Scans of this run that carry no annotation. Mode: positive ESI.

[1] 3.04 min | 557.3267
{147.0749, 44%}
{169.1319, 29%}
{171.1117, 56%}
{197.1292, 29%}
{199.1070, 92%}
{260.1586, 63%}
{298.1744, 100%}
{310.2123, 21%}
{411.2563, 27%}
{557.3246, 54%}

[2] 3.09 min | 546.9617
{70.0667, 26%}
{141.1008, 59%}
{169.0954, 100%}
{226.1513, 17%}
{240.1303, 23%}
{266.1463, 25%}
{337.1845, 62%}
{364.2006, 17%}
{408.2214, 22%}
{448.2426, 14%}

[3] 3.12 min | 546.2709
{86.0962, 45%}
{183.1132, 9%}
{186.0852, 11%}
{201.1215, 67%}
{203.1361, 12%}
{229.1157, 42%}
{231.0578, 16%}
{344.1407, 100%}
{345.1433, 19%}
{429.2265, 11%}

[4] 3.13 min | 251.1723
{84.0793, 4%}
{86.0968, 20%}
{103.0535, 5%}
{121.0635, 100%}
{122.0684, 7%}
{137.1047, 14%}

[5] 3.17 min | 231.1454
{91.0539, 11%}
{93.0693, 11%}
{103.0532, 25%}
{104.0558, 2%}
{105.0433, 2%}
{111.0902, 52%}
{112.0946, 3%}
{121.0632, 100%}
{122.0666, 8%}
{231.1446, 19%}

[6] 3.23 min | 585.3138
{86.0961, 34%}
{147.0737, 48%}
{185.0889, 57%}
{196.0572, 20%}
{213.0834, 100%}
{260.1559, 40%}
{298.1702, 13%}
{326.1649, 95%}
{327.1686, 19%}
{439.2474, 21%}

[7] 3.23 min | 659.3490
{141.0999, 67%}
{169.0944, 100%}
{240.1297, 27%}
{266.1447, 30%}
{337.1810, 88%}
{364.1966, 27%}
{408.2161, 32%}
{448.2402, 35%}
{505.2684, 35%}
{576.3049, 41%}

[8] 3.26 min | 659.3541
{141.1012, 63%}
{169.0957, 100%}
{240.1313, 34%}
{266.1478, 32%}
{337.1835, 82%}
{364.2007, 29%}
{408.2202, 37%}
{448.2442, 25%}
{505.2718, 25%}
{576.3079, 38%}

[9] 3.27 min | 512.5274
{70.0671, 34%}
{141.1002, 57%}
{169.0960, 100%}
{183.1481, 86%}
{187.1065, 34%}
{211.1400, 38%}
{240.1310, 34%}
{266.1448, 32%}
{300.1893, 67%}
{337.1851, 80%}

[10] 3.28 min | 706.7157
{141.1022, 59%}
{143.0808, 25%}
{169.0967, 87%}
{240.1337, 36%}
{266.1478, 28%}
{337.1861, 100%}
{408.2238, 21%}
{448.2463, 23%}
{505.2744, 35%}
{673.3632, 21%}

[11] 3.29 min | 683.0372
{141.1031, 50%}
{169.0963, 100%}
{235.1171, 24%}
{240.1323, 30%}
{266.1481, 33%}
{337.1855, 73%}
{362.1703, 25%}
{448.2454, 22%}
{505.2722, 39%}
{673.3622, 21%}

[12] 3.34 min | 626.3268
{235.1179, 24%}
{261.1215, 15%}
{380.1695, 22%}
{381.1737, 8%}
{398.1799, 8%}
{541.0066, 10%}
{608.3146, 18%}
{609.3198, 9%}
{623.0294, 100%}
{624.0309, 26%}

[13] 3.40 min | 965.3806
{212.1032, 21%}
{296.1252, 14%}
{345.1018, 8%}
{376.1489, 10%}
{393.1746, 100%}
{394.1797, 24%}
{508.2010, 15%}
{555.1967, 9%}
{573.2100, 21%}
{965.3837, 44%}

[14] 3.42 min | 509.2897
{86.0972, 16%}
{129.1017, 13%}
{142.1210, 18%}
{169.0965, 17%}
{183.1485, 34%}
{187.1439, 100%}
{188.1459, 12%}
{191.1020, 23%}
{428.7414, 11%}
{476.2638, 11%}

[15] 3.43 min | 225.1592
{95.0612, 4%}
{109.0760, 6%}
{110.0845, 14%}
{111.0922, 100%}
{112.0947, 5%}
{123.0915, 4%}
{137.1099, 5%}
{138.1313, 3%}
{179.1526, 6%}
{225.1586, 97%}

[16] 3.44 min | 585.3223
{133.0603, 26%}
{199.1068, 37%}
{211.1430, 23%}
{227.1019, 100%}
{246.1439, 25%}
{340.1866, 83%}
{455.2133, 16%}
{472.2383, 61%}
{473.2410, 15%}
{585.3229, 63%}

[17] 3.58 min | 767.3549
{120.0808, 28%}
{159.1118, 78%}
{187.1075, 99%}
{220.0919, 37%}
{263.1026, 48%}
{362.1693, 28%}
{431.1925, 25%}
{449.2014, 100%}
{450.2037, 29%}
{548.2701, 40%}

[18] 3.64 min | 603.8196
{143.1173, 54%}
{171.1121, 37%}
{230.0767, 100%}
{242.1501, 43%}
{337.1511, 74%}
{343.1600, 41%}
{346.1560, 45%}
{402.6965, 41%}
{493.2025, 68%}
{518.7678, 40%}

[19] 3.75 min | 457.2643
{86.0977, 20%}
{116.0705, 16%}
{129.1024, 9%}
{141.1024, 6%}
{156.1004, 8%}
{183.1116, 5%}
{201.1228, 100%}
{202.1284, 16%}
{229.1180, 24%}
{229.1567, 6%}

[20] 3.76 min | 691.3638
{143.1181, 34%}
{252.1332, 54%}
{268.1635, 20%}
{298.1395, 39%}
{351.2012, 100%}
{352.2044, 21%}
{379.1971, 56%}
{397.2075, 44%}
{510.2917, 23%}
{691.3619, 36%}

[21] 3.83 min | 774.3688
{187.1078, 35%}
{344.1447, 100%}
{345.1461, 15%}
{362.1017, 20%}
{399.1870, 17%}
{447.1906, 14%}
{475.1855, 47%}
{476.1894, 12%}
{560.2725, 14%}
{588.2689, 24%}

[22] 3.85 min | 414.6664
{86.0977, 10%}
{120.0809, 100%}
{121.0841, 15%}
{139.0867, 9%}
{166.0865, 20%}
{199.0524, 15%}
{199.1079, 9%}
{227.1035, 16%}
{310.1379, 11%}
{328.0965, 37%}

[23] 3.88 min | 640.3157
{120.0808, 35%}
{159.1120, 100%}
{187.1060, 32%}
{227.1030, 9%}
{235.1081, 13%}
{263.1026, 27%}
{345.2220, 17%}
{362.1699, 9%}
{449.2035, 17%}
{531.2817, 12%}

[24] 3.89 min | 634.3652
{183.1504, 22%}
{187.1443, 100%}
{188.1468, 19%}
{197.1244, 11%}
{211.1433, 14%}
{215.1386, 62%}
{226.1535, 12%}
{315.2025, 28%}
{325.1868, 25%}
{326.1688, 21%}

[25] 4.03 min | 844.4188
{280.1277, 12%}
{337.2221, 23%}
{365.2152, 20%}
{414.1940, 13%}
{479.2583, 11%}
{480.2564, 10%}
{490.2697, 12%}
{644.3407, 100%}
{645.3426, 45%}
{844.4211, 20%}

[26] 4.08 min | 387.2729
{178.1203, 18%}
{179.1233, 2%}
{196.1314, 2%}
{205.1310, 100%}
{206.1335, 10%}
{223.1419, 1%}

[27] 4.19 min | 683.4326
{169.1334, 20%}
{197.1293, 42%}
{211.1446, 51%}
{227.1753, 14%}
{310.2127, 100%}
{311.2163, 18%}
{395.3025, 20%}
{423.2965, 44%}
{570.3488, 16%}
{683.4329, 65%}

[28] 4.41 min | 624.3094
{393.9712, 2%}
{413.9772, 1%}
{415.9723, 1%}
{455.9877, 2%}
{475.9946, 3%}
{477.9876, 4%}
{540.0050, 10%}
{541.0077, 1%}
{558.0159, 3%}
{622.0287, 100%}

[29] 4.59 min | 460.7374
{110.0709, 21%}
{120.0812, 57%}
{166.0865, 18%}
{233.1289, 23%}
{235.1194, 82%}
{261.1244, 16%}
{352.1761, 14%}
{380.1708, 100%}
{381.1762, 23%}
{398.1833, 57%}

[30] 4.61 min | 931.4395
{183.1508, 20%}
{211.1442, 27%}
{328.1136, 36%}
{342.2387, 90%}
{443.1400, 93%}
{444.1420, 20%}
{562.2163, 38%}
{590.2097, 100%}
{591.2130, 28%}
{931.4376, 60%}

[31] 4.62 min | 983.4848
{110.0728, 8%}
{416.2316, 8%}
{531.2578, 5%}
{677.3292, 10%}
{705.3206, 16%}
{706.3262, 6%}
{824.3868, 3%}
{852.3925, 7%}
{853.3951, 6%}
{983.4822, 100%}

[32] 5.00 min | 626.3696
{289.9424, 2%}
{331.9527, 3%}
{456.9881, 2%}
{476.9923, 3%}
{477.9908, 2%}
{541.0076, 12%}
{559.0208, 3%}
{622.0226, 5%}
{623.0317, 100%}
{624.0334, 26%}

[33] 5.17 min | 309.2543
{195.0776, 5%}
{197.1298, 4%}
{209.2003, 44%}
{210.2046, 12%}
{309.2530, 100%}

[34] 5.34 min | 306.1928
{167.0570, 2%}
{180.0506, 15%}
{181.0505, 2%}
{195.0756, 100%}
{196.0786, 11%}

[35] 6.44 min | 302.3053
{88.0760, 7%}
{106.0865, 7%}
{283.1567, 4%}
{284.2951, 15%}
{302.3042, 100%}

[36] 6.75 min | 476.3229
{95.0870, 5%}
{155.0081, 5%}
{169.0739, 7%}
{195.0752, 10%}
{196.0831, 27%}
{263.2381, 8%}
{306.2794, 19%}
{307.2792, 4%}
{337.2730, 100%}
{338.2768, 20%}

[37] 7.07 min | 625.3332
{365.3042, 6%}
{393.9684, 2%}
{455.9860, 3%}
{475.9942, 3%}
{477.9873, 5%}
{540.0059, 13%}
{541.0104, 3%}
{558.0120, 3%}
{622.0290, 100%}
{623.0316, 26%}

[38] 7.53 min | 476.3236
{169.0723, 14%}
{180.0539, 10%}
{195.0749, 100%}
{196.0817, 41%}
{346.2859, 7%}
{364.2939, 4%}
{476.3246, 8%}

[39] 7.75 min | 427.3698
{121.0648, 14%}
{184.0715, 5%}
{307.3106, 31%}
{308.3138, 9%}
{427.3695, 100%}

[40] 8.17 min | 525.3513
{273.1783, 15%}
{525.3514, 100%}

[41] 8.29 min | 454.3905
{85.0295, 20%}
{308.3119, 35%}
{335.3443, 100%}
{336.3456, 17%}
{454.3881, 54%}

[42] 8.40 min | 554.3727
{283.2639, 2%}
{299.1985, 6%}
{340.3208, 6%}
{341.3263, 2%}
{554.3731, 100%}

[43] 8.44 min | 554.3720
{299.2003, 7%}
{340.3179, 6%}
{554.3715, 100%}

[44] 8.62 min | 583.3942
{583.3943, 100%}

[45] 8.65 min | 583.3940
{583.3936, 100%}

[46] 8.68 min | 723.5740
{367.2823, 40%}
{368.2852, 14%}
{369.2943, 4%}
{379.2820, 100%}
{380.2872, 28%}
{381.2881, 3%}

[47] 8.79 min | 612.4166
{135.0034, 5%}
{612.4148, 100%}

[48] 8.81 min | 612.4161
{612.4140, 100%}
{612.7067, 2%}

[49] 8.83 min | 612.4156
{612.4148, 100%}

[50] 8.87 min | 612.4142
{301.2137, 3%}
{612.4139, 100%}

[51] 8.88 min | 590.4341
{99.0810, 4%}
{117.0912, 7%}
{184.0715, 7%}
{301.2122, 7%}
{331.2159, 8%}
{587.5486, 100%}
{588.5541, 48%}

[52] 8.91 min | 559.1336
{301.2102, 21%}
{559.1314, 100%}

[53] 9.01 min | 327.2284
{97.0685, 5%}
{107.0874, 4%}
{149.1319, 4%}
{284.2979, 11%}
{327.2290, 100%}

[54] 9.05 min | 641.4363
{641.4375, 100%}

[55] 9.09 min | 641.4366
{641.4367, 100%}

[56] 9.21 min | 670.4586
{128.9534, 3%}
{184.0777, 4%}
{670.4588, 100%}

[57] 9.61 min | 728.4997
{184.0726, 8%}
{184.8900, 5%}
{320.8646, 5%}
{339.2885, 5%}
{728.5007, 100%}

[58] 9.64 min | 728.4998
{184.0736, 6%}
{728.4994, 100%}

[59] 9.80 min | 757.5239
{184.0739, 100%}
{757.5221, 37%}

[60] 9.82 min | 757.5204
{184.0742, 100%}
{185.0776, 5%}
{226.9508, 7%}
{757.5204, 89%}

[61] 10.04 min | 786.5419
{146.9834, 4%}
{184.0748, 54%}
{184.8882, 4%}
{185.0767, 4%}
{196.0858, 4%}
{216.9222, 4%}
{783.5633, 3%}
{786.5421, 100%}

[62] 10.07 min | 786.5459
{146.9808, 5%}
{184.0735, 82%}
{196.0832, 9%}
{226.9475, 6%}
{783.5742, 5%}
{786.5422, 100%}

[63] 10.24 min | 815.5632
{184.0725, 16%}
{216.9260, 6%}
{226.9537, 4%}
{243.2118, 5%}
{339.2924, 5%}
{815.5637, 100%}

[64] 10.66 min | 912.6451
{200.9536, 4%}
{912.6422, 100%}

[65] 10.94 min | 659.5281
{90.9771, 9%}
{158.9668, 6%}
{216.9221, 6%}
{226.9531, 9%}
{319.2280, 7%}
{321.2387, 3%}
{352.8035, 3%}
{656.5145, 3%}
{657.5105, 67%}
{659.5245, 100%}

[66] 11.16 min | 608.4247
{200.9545, 19%}
{608.4247, 100%}

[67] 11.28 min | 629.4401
{90.9777, 4%}
{158.9670, 4%}
{226.9502, 7%}
{321.2429, 3%}
{560.5110, 3%}
{561.4514, 100%}
{562.4554, 34%}
{563.4556, 7%}

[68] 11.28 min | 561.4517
{158.9681, 7%}
{226.9543, 6%}
{559.1279, 5%}
{559.5186, 46%}
{561.4523, 100%}

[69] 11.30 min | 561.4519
{158.9659, 3%}
{559.1392, 3%}
{559.5186, 21%}
{561.4505, 100%}

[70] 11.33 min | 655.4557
{90.9759, 3%}
{216.9254, 2%}
{226.9509, 3%}
{321.2388, 9%}
{587.3712, 3%}
{587.4683, 100%}
{588.4692, 43%}
{589.4688, 10%}

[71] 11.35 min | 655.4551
{90.9779, 5%}
{216.9214, 1%}
{226.9483, 2%}
{321.2390, 2%}
{587.4670, 100%}
{588.4713, 39%}
{589.4760, 10%}
{590.4810, 1%}

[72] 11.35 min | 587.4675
{226.9516, 5%}
{584.4997, 5%}
{587.4688, 100%}

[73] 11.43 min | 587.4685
{158.9640, 7%}
{216.9280, 7%}
{283.2308, 5%}
{529.3841, 6%}
{585.4523, 99%}
{587.4672, 100%}

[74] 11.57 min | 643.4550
{200.9542, 9%}
{574.5286, 8%}
{575.4677, 100%}
{576.4705, 40%}
{577.4956, 5%}
{640.5039, 11%}

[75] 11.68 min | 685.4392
{685.4386, 100%}

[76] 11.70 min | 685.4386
{685.4384, 100%}

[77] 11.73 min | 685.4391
{685.4390, 100%}

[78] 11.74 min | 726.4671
{685.4390, 100%}
{686.4425, 49%}
{687.4449, 10%}
{688.4493, 1%}

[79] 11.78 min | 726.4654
{158.9649, 2%}
{216.9255, 2%}
{563.4670, 3%}
{589.4847, 30%}
{590.4846, 10%}
{591.4850, 5%}
{685.4396, 100%}
{686.4423, 53%}
{687.4482, 10%}
{688.4520, 1%}

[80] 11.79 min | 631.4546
{90.9777, 3%}
{158.9681, 1%}
{273.1805, 1%}
{301.2125, 2%}
{563.4656, 100%}
{564.4716, 30%}
{565.4727, 10%}

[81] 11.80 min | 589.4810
{587.5539, 29%}
{589.4818, 100%}

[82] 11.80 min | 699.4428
{158.9671, 7%}
{563.4676, 100%}
{564.4719, 41%}
{565.4743, 14%}
{695.7969, 4%}
{696.1392, 5%}
{696.4749, 9%}
{696.7921, 4%}
{697.1373, 4%}

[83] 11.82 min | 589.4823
{310.3129, 5%}
{587.5503, 13%}
{589.4817, 100%}

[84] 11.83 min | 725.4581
{90.9768, 4%}
{158.9670, 2%}
{589.4823, 100%}
{590.4869, 44%}
{591.4941, 7%}
{685.4395, 30%}
{686.4434, 12%}
{687.4554, 2%}

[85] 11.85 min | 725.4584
{589.4827, 100%}
{590.4871, 40%}
{591.4883, 13%}
{685.4393, 32%}
{686.4435, 15%}
{687.4457, 3%}

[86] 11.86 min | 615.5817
{615.4427, 3%}
{615.4962, 56%}
{615.5813, 100%}

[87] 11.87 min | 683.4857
{90.9774, 1%}
{327.2275, 1%}
{615.3928, 1%}
{615.4986, 100%}
{616.5005, 47%}
{617.5031, 10%}
{618.5156, 1%}

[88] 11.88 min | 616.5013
{615.5009, 100%}
{615.5802, 85%}
{616.5005, 39%}
{616.5839, 33%}

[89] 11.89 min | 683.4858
{90.9784, 3%}
{299.1990, 1%}
{615.4987, 100%}
{616.5009, 41%}
{617.5046, 8%}

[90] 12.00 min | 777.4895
{90.9789, 4%}
{615.4991, 8%}
{641.5138, 100%}
{642.5167, 34%}
{643.5187, 13%}

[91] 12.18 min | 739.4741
{158.9607, 5%}
{603.4987, 100%}
{604.5027, 52%}
{605.5029, 13%}
{668.5452, 7%}
{669.5289, 5%}
{737.5023, 5%}

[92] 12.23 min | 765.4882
{158.9660, 7%}
{226.9530, 18%}
{629.5156, 100%}
{630.5193, 51%}
{631.5220, 10%}
{641.5134, 5%}

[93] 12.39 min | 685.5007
{90.9773, 5%}
{158.9645, 5%}
{226.9554, 3%}
{617.5138, 100%}
{618.5154, 38%}
{619.5183, 10%}

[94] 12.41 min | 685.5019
{90.9786, 2%}
{226.9518, 1%}
{301.2154, 1%}
{617.5132, 100%}
{618.5181, 48%}
{619.5185, 7%}

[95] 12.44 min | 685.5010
{90.9769, 2%}
{617.5132, 100%}
{618.5176, 40%}
{619.5209, 10%}
{620.5232, 1%}

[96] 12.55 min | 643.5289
{643.4589, 4%}
{643.5285, 100%}

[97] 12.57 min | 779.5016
{158.9654, 5%}
{643.5309, 100%}
{644.5342, 61%}
{645.5355, 12%}

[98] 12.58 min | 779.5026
{643.5276, 100%}
{644.5344, 45%}
{645.5336, 11%}

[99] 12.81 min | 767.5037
{158.9633, 4%}
{226.9529, 6%}
{631.5297, 100%}
{632.5336, 36%}
{633.5266, 7%}
{643.5304, 8%}
{763.8359, 10%}
{764.1774, 15%}
{764.5054, 7%}
{764.8494, 5%}

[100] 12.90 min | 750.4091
{709.3814, 100%}
{710.3105, 4%}
{710.3831, 43%}
{711.3820, 47%}
{712.3848, 12%}
{713.3822, 5%}

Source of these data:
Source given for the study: food metagenome
Acquired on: maXis
Extract: ethanol
Material: beef
Method: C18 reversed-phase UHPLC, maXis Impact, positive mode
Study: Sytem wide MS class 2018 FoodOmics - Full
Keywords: GFOP, MS course project, food, beverage, tomato, tea
